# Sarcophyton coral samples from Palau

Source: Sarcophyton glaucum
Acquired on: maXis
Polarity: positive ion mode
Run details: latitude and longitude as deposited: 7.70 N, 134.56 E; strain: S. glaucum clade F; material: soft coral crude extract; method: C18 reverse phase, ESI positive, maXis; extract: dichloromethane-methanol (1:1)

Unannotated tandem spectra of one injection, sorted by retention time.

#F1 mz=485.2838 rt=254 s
|mz|Relative intensity (%)|
|:---|:---|
|86.0671|1|
|104.0803|21|
|105.0843|1|
|132.0783|9|
|137.0389|1|
|178.0881|6|
|467.2711|1|
|483.2675|9|
|485.2834|100|

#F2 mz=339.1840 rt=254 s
|mz|Relative intensity (%)|
|:---|:---|
|105.0440|2|
|109.0780|2|
|119.0613|2|
|121.0394|1|
|121.0756|1|
|131.0599|2|
|133.0769|3|
|135.0924|2|
|145.0782|3|
|157.0755|1|
|173.1147|3|
|189.0830|2|
|197.1173|2|
|201.1121|1|
|283.1927|1|
|298.2645|2|
|337.1689|2|
|339.1837|100|

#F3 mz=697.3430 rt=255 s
|mz|Relative intensity (%)|
|:---|:---|
|337.1696|2|
|339.1833|16|
|340.1876|2|
|345.2301|2|
|353.1614|3|
|369.1951|2|
|371.2126|3|
|379.2405|3|
|383.2128|3|
|385.1900|4|
|397.1940|9|
|398.1963|3|
|485.2500|6|
|486.2537|3|
|535.2874|11|
|536.2872|3|
|695.3261|9|
|697.3423|100|

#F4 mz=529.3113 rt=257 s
|mz|Relative intensity (%)|
|:---|:---|
|137.0370|2|
|469.2886|36|
|470.2917|11|
|471.2950|2|
|485.2533|2|
|529.3114|100|

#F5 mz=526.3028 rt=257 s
|mz|Relative intensity (%)|
|:---|:---|
|137.0370|6|
|243.1188|5|
|469.2890|100|
|470.2912|19|
|485.2534|13|

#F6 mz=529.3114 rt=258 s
|mz|Relative intensity (%)|
|:---|:---|
|349.1957|2|
|469.2883|40|
|470.2933|12|
|471.2970|2|
|526.2840|2|
|527.2946|4|
|529.3112|100|

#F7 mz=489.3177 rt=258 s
|mz|Relative intensity (%)|
|:---|:---|
|95.0577|5|
|107.0592|8|
|121.0767|6|
|133.0778|6|
|135.0943|15|
|137.0368|100|
|138.0398|10|
|147.0962|5|
|149.0381|6|
|161.1118|6|
|175.0556|14|
|177.0717|5|
|189.0733|7|
|201.0749|5|
|215.0894|5|

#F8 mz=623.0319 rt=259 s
|mz|Relative intensity (%)|
|:---|:---|
|289.9317|5|
|331.9450|8|
|351.9509|8|
|353.9472|4|
|393.9641|17|
|413.9713|12|
|415.9648|10|
|455.9837|14|
|457.9775|5|
|475.9897|18|
|477.9857|31|
|540.0042|85|
|541.0078|9|
|558.0154|28|
|623.0314|100|

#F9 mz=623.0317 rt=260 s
|mz|Relative intensity (%)|
|:---|:---|
|289.9325|4|
|331.9444|9|
|351.9522|7|
|353.9462|4|
|393.9631|16|
|413.9700|10|
|415.9667|12|
|455.9838|15|
|457.9800|5|
|475.9898|16|
|477.9859|27|
|478.9846|4|
|540.0038|78|
|541.0078|9|
|558.0156|23|
|623.0311|100|

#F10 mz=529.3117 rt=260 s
|mz|Relative intensity (%)|
|:---|:---|
|276.1180|1|
|311.0535|1|
|357.1479|3|
|467.2727|1|
|469.2879|17|
|470.2920|6|
|471.2947|1|
|511.2965|2|
|527.2919|4|
|529.3109|100|

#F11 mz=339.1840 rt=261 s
|mz|Relative intensity (%)|
|:---|:---|
|133.0786|2|
|137.0368|2|
|143.0637|2|
|145.0802|3|
|147.0940|2|
|149.0757|2|
|151.0285|1|
|157.0780|2|
|163.1303|1|
|173.1144|2|
|181.0714|1|
|183.0990|1|
|201.1472|2|
|211.1331|1|
|319.1483|2|
|321.1719|4|
|337.1713|3|
|339.1832|100|

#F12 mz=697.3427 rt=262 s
|mz|Relative intensity (%)|
|:---|:---|
|299.1884|2|
|339.1833|4|
|357.1496|3|
|363.1612|4|
|381.1928|4|
|383.1757|45|
|384.1800|9|
|385.1895|3|
|385.2269|2|
|535.2875|11|
|536.2920|3|
|697.3420|100|

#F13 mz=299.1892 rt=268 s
|mz|Relative intensity (%)|
|:---|:---|
|105.0437|43|
|119.0605|57|
|131.0626|51|
|133.0777|49|
|143.0637|49|
|145.0795|87|
|155.0644|56|
|157.0798|80|
|159.0957|59|
|169.0806|69|
|171.0960|44|
|173.0766|42|
|173.1121|42|
|183.0978|70|
|197.1155|67|
|215.1280|46|
|253.1813|51|
|299.1894|100|

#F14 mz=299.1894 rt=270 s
|mz|Relative intensity (%)|
|:---|:---|
|105.0442|98|
|107.0596|62|
|119.0605|75|
|131.0615|80|
|133.0778|70|
|143.0639|63|
|145.0782|81|
|155.0656|75|
|157.0802|84|
|159.0944|84|
|169.0822|56|
|171.0968|75|
|183.0974|100|
|197.1159|90|
|211.1324|56|
|253.1815|73|
|281.1777|58|
|299.1909|87|

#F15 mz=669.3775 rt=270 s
|mz|Relative intensity (%)|
|:---|:---|
|339.1835|10|
|353.1641|100|
|354.1671|20|
|355.1797|82|
|356.1832|14|
|357.1939|4|

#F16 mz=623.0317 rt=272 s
|mz|Relative intensity (%)|
|:---|:---|
|289.9328|5|
|291.9272|4|
|331.9453|9|
|351.9512|7|
|353.9470|4|
|393.9639|17|
|413.9708|12|
|415.9673|11|
|455.9828|14|
|457.9782|5|
|475.9901|16|
|477.9855|33|
|540.0049|81|
|541.0065|8|
|558.0156|24|
|623.0322|100|

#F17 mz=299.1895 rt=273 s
|mz|Relative intensity (%)|
|:---|:---|
|107.0591|43|
|119.0612|82|
|131.0618|48|
|143.0619|56|
|145.0785|100|
|147.0947|74|
|155.0641|75|
|157.0799|98|
|159.0959|61|
|161.0758|42|
|169.0818|58|
|171.0976|63|
|173.1136|44|
|175.0943|43|
|183.0982|66|
|197.1146|75|
|253.1810|49|
|299.1907|49|

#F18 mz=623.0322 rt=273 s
|mz|Relative intensity (%)|
|:---|:---|
|289.9319|5|
|331.9446|11|
|351.9510|6|
|393.9645|15|
|413.9718|10|
|415.9666|10|
|455.9831|14|
|457.9809|5|
|475.9897|15|
|477.9853|30|
|540.0042|79|
|541.0051|9|
|558.0147|26|
|623.0315|100|

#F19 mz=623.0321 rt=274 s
|mz|Relative intensity (%)|
|:---|:---|
|289.9322|5|
|331.9445|9|
|351.9525|6|
|353.9471|4|
|393.9633|17|
|413.9707|9|
|415.9660|11|
|455.9831|15|
|457.9806|5|
|475.9898|15|
|477.9853|29|
|540.0037|81|
|541.0072|9|
|558.0143|25|
|623.0312|100|

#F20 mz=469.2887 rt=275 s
|mz|Relative intensity (%)|
|:---|:---|
|331.2142|5|
|367.2171|5|
|395.2127|12|
|467.2732|89|
|469.2873|100|

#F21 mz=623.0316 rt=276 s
|mz|Relative intensity (%)|
|:---|:---|
|269.9235|4|
|289.9322|6|
|331.9452|12|
|351.9514|7|
|353.9477|5|
|393.9640|21|
|395.9596|4|
|413.9723|13|
|415.9659|12|
|455.9834|18|
|457.9786|6|
|475.9904|18|
|477.9861|31|
|478.9859|4|
|540.0046|83|
|541.0078|9|
|558.0154|28|
|623.0320|100|

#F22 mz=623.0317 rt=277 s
|mz|Relative intensity (%)|
|:---|:---|
|269.9246|4|
|289.9330|5|
|331.9437|9|
|351.9526|7|
|393.9651|16|
|413.9709|10|
|415.9658|9|
|455.9833|15|
|457.9785|5|
|475.9893|17|
|477.9857|28|
|540.0040|79|
|541.0056|9|
|558.0164|24|
|623.0319|100|

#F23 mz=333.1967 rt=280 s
|mz|Relative intensity (%)|
|:---|:---|
|107.0596|5|
|109.0751|7|
|119.0604|5|
|133.0784|5|
|135.0566|6|
|137.0735|8|
|149.0746|14|
|161.0753|5|
|165.0706|100|
|166.0745|9|
|175.0927|6|
|177.0718|11|
|189.0727|14|
|191.0883|6|
|203.0901|32|
|205.1055|7|
|283.1560|8|
|301.1680|6|

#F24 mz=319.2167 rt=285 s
|mz|Relative intensity (%)|
|:---|:---|
|93.0419|61|
|105.0431|88|
|107.0598|78|
|119.0606|75|
|121.0767|57|
|131.0626|72|
|133.0776|77|
|143.0637|79|
|145.0792|97|
|147.0948|100|
|157.0800|78|
|159.0965|81|
|163.0910|66|
|171.0964|68|
|173.1129|57|
|185.1137|65|
|199.1310|55|
|301.2054|94|

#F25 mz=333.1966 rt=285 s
|mz|Relative intensity (%)|
|:---|:---|
|91.0273|29|
|93.0421|39|
|95.0588|32|
|105.0436|54|
|107.0585|65|
|109.0749|70|
|119.0610|33|
|131.0616|42|
|133.0775|39|
|135.0572|48|
|145.0797|40|
|149.0737|46|
|151.0899|36|
|157.0798|36|
|165.0714|100|
|171.0973|35|
|177.0728|32|
|203.0898|43|

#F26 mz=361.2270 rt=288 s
|mz|Relative intensity (%)|
|:---|:---|
|105.0429|3|
|119.0604|3|
|145.0789|4|
|155.0655|3|
|169.0818|3|
|183.0985|3|
|197.1160|7|
|301.2027|57|
|302.2070|8|
|361.2268|100|

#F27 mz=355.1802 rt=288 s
|mz|Relative intensity (%)|
|:---|:---|
|93.0449|5|
|105.0414|6|
|119.0601|4|
|121.0777|7|
|129.0450|4|
|131.0601|4|
|134.0831|4|
|137.0375|6|
|143.0622|7|
|147.0556|4|
|147.0953|4|
|155.0655|4|
|157.0779|5|
|182.0884|4|
|197.1149|8|
|209.1190|4|
|353.1646|4|
|355.1797|100|

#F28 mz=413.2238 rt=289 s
|mz|Relative intensity (%)|
|:---|:---|
|131.0593|4|
|321.1744|5|
|353.1638|100|
|354.1674|18|
|355.1757|8|
|413.2220|77|

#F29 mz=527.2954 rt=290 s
|mz|Relative intensity (%)|
|:---|:---|
|467.2726|30|
|468.2762|9|
|469.2797|2|
|527.2953|100|

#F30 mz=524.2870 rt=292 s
|mz|Relative intensity (%)|
|:---|:---|
|233.1038|6|
|242.1104|13|
|251.1160|5|
|347.1809|14|
|467.2731|100|
|468.2763|18|

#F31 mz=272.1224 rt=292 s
|mz|Relative intensity (%)|
|:---|:---|
|81.0406|7|
|93.0424|8|
|98.9483|12|
|107.0599|12|
|121.0767|7|
|135.0943|15|
|137.0364|10|
|165.0726|7|
|169.0853|5|
|174.0786|10|
|183.0847|13|
|186.2036|14|
|209.0824|8|
|215.0880|6|
|233.1045|18|
|242.1100|14|
|249.0282|5|
|270.3031|100|

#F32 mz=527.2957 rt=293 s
|mz|Relative intensity (%)|
|:---|:---|
|467.2725|36|
|468.2764|11|
|469.2789|2|
|527.2954|100|

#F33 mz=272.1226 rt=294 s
|mz|Relative intensity (%)|
|:---|:---|
|186.2032|18|
|270.3030|100|

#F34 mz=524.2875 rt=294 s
|mz|Relative intensity (%)|
|:---|:---|
|242.1109|7|
|467.2725|100|
|468.2780|17|

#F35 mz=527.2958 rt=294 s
|mz|Relative intensity (%)|
|:---|:---|
|242.1091|1|
|467.2724|29|
|468.2755|10|
|469.2802|2|
|525.2819|1|
|527.2950|100|

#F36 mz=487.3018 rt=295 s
|mz|Relative intensity (%)|
|:---|:---|
|95.0576|14|
|107.0589|37|
|109.0750|22|
|119.0610|22|
|121.0772|27|
|123.0923|16|
|133.0789|27|
|135.0935|63|
|137.0368|100|
|145.0798|15|
|147.0950|20|
|161.1112|18|
|163.0190|23|
|165.0340|28|
|175.0561|23|
|177.0725|17|
|189.0738|19|
|201.0735|15|

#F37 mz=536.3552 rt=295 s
|mz|Relative intensity (%)|
|:---|:---|
|104.0802|65|
|105.0844|6|
|132.0781|26|
|133.0814|4|
|178.0878|13|
|456.3059|6|
|536.3561|100|

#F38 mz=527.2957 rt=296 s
|mz|Relative intensity (%)|
|:---|:---|
|467.2732|32|
|468.2752|10|
|525.2780|3|
|527.2949|100|

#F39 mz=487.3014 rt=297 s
|mz|Relative intensity (%)|
|:---|:---|
|93.0418|26|
|95.0586|30|
|107.0587|38|
|109.0750|23|
|119.0611|42|
|121.0769|38|
|133.0778|44|
|135.0929|58|
|137.0371|100|
|145.0784|26|
|147.0955|51|
|159.0976|30|
|161.1119|30|
|163.0189|33|
|165.0346|33|
|182.0403|44|
|189.1454|25|
|361.2656|50|

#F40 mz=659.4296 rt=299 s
|mz|Relative intensity (%)|
|:---|:---|
|325.2043|17|
|326.2131|5|
|327.2206|34|
|328.2229|6|
|339.1837|33|
|340.1873|13|
|341.1998|100|
|342.2034|24|
|343.2149|42|
|344.2197|10|
|355.1814|34|
|356.1829|5|
|357.1985|4|
|359.2097|8|
|467.2697|4|
|527.2964|11|
|656.4039|4|
|657.3847|12|

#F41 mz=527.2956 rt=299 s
|mz|Relative intensity (%)|
|:---|:---|
|467.2726|29|
|468.2759|9|
|469.2797|1|
|527.2955|100|

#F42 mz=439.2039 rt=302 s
|mz|Relative intensity (%)|
|:---|:---|
|131.0618|7|
|133.0793|4|
|157.0801|6|
|159.0964|4|
|168.0700|5|
|209.1158|4|
|319.1557|8|
|341.1687|4|
|343.1861|6|
|361.1540|18|
|377.2012|8|
|379.1791|100|
|380.1812|27|
|381.1908|6|
|397.1857|4|
|437.1919|5|
|437.2232|12|
|439.2032|56|

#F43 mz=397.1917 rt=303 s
|mz|Relative intensity (%)|
|:---|:---|
|327.2193|7|
|337.1686|33|
|338.1722|6|
|339.1808|2|
|397.1914|100|

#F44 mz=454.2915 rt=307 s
|mz|Relative intensity (%)|
|:---|:---|
|152.0473|7|
|178.1143|6|
|191.1223|4|
|236.1470|5|
|319.2490|6|
|374.2981|7|
|390.2906|100|
|391.2947|25|
|392.2976|4|
|454.2911|63|

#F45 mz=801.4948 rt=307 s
|mz|Relative intensity (%)|
|:---|:---|
|339.1844|1|
|415.3484|1|
|483.2701|1|
|485.2844|19|
|486.2876|6|
|487.2910|1|
|757.5051|1|
|799.4797|4|
|801.4952|100|

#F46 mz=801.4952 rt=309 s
|mz|Relative intensity (%)|
|:---|:---|
|339.1825|1|
|397.1911|1|
|429.2179|1|
|485.2850|25|
|486.2874|7|
|487.2918|1|
|799.4805|4|
|801.4948|100|

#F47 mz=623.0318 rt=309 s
|mz|Relative intensity (%)|
|:---|:---|
|289.9311|6|
|331.9441|7|
|351.9524|6|
|393.9628|16|
|413.9699|8|
|415.9676|11|
|455.9834|15|
|457.9781|5|
|475.9904|14|
|477.9851|29|
|540.0043|77|
|541.0070|8|
|558.0154|25|
|623.0321|100|

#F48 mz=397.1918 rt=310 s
|mz|Relative intensity (%)|
|:---|:---|
|293.1754|1|
|327.2203|1|
|337.1678|23|
|338.1719|4|
|339.1814|3|
|397.1918|100|

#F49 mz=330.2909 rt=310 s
|mz|Relative intensity (%)|
|:---|:---|
|74.0299|22|
|95.0581|13|
|105.0430|14|
|107.0585|13|
|119.0608|18|
|131.0628|11|
|133.0770|11|
|145.0788|17|
|147.0947|13|
|157.0802|13|
|159.0961|21|
|171.0961|14|
|181.0827|12|
|199.1302|10|
|209.1154|10|
|264.2555|17|
|282.2663|32|
|328.2231|100|

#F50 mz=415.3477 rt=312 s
|mz|Relative intensity (%)|
|:---|:---|
|70.0344|26|
|97.0480|4|
|113.0455|6|
|115.0616|100|
|116.0454|34|
|116.0656|8|
|131.0616|5|
|133.0752|16|
|141.0433|5|
|145.0797|5|
|158.0615|8|
|361.3146|6|
|379.3259|5|
|380.3073|11|
|397.3345|7|
|398.3167|6|
|415.3488|5|

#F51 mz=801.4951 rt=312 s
|mz|Relative intensity (%)|
|:---|:---|
|339.1861|2|
|467.2729|5|
|468.2784|3|
|483.2644|3|
|485.2846|46|
|486.2879|13|
|487.2910|2|
|783.4832|4|
|784.4855|2|
|799.4797|10|
|801.4954|100|

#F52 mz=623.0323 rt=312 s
|mz|Relative intensity (%)|
|:---|:---|
|289.9314|4|
|327.2208|5|
|331.9432|9|
|351.9513|6|
|393.9628|15|
|413.9703|12|
|415.9664|11|
|455.9832|15|
|457.9782|4|
|475.9909|15|
|477.9858|29|
|540.0047|74|
|541.0082|10|
|558.0158|24|
|623.0319|100|

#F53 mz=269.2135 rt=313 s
|mz|Relative intensity (%)|
|:---|:---|
|119.0612|36|
|131.0619|30|
|133.0787|24|
|143.0616|46|
|145.0787|45|
|147.0954|35|
|157.0802|100|
|159.0958|52|
|161.1126|24|
|171.0970|61|
|173.1129|42|
|183.0989|23|
|185.1133|60|
|187.1290|32|
|199.1300|77|
|213.1470|70|
|227.1639|32|
|269.2124|77|

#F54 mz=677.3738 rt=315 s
|mz|Relative intensity (%)|
|:---|:---|
|145.0791|1|
|299.1915|1|
|327.2198|7|
|328.2223|2|
|329.2297|1|
|347.0835|1|
|347.1655|2|
|357.1975|2|
|363.2437|3|
|371.2119|5|
|372.2097|1|
|373.1932|2|
|399.2053|1|
|515.3156|9|
|516.3188|2|
|674.4085|4|
|675.4232|3|
|677.3730|100|

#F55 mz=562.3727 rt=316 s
|mz|Relative intensity (%)|
|:---|:---|
|104.0805|63|
|105.0838|4|
|132.0786|23|
|178.0882|8|
|562.3724|100|

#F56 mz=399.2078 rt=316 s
|mz|Relative intensity (%)|
|:---|:---|
|105.0418|1|
|119.0614|1|
|157.0834|1|
|159.0967|1|
|173.1136|1|
|296.2816|1|
|337.1653|1|
|339.1836|4|
|340.1901|1|
|397.1941|2|
|399.2072|100|

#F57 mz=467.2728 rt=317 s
|mz|Relative intensity (%)|
|:---|:---|
|126.0410|1|
|171.0216|1|
|194.1098|7|
|195.1116|1|
|203.1243|1|
|262.1772|3|
|319.2144|12|
|320.2168|3|
|465.2555|1|
|467.2725|100|

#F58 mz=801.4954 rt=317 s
|mz|Relative intensity (%)|
|:---|:---|
|339.1831|1|
|467.2745|1|
|483.2691|1|
|485.2841|17|
|486.2878|5|
|487.2908|1|
|799.4796|3|
|801.4952|100|

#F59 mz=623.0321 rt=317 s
|mz|Relative intensity (%)|
|:---|:---|
|269.9234|4|
|289.9309|5|
|290.9149|4|
|331.9448|9|
|351.9515|5|
|393.9646|16|
|413.9713|9|
|415.9680|9|
|455.9825|14|
|457.9793|5|
|475.9905|16|
|477.9854|30|
|478.9873|4|
|540.0039|77|
|541.0074|9|
|558.0151|26|
|559.0200|4|
|623.0316|100|

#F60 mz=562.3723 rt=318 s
|mz|Relative intensity (%)|
|:---|:---|
|104.0805|71|
|105.0838|4|
|132.0786|29|
|133.0816|3|
|178.0888|10|
|562.3722|100|
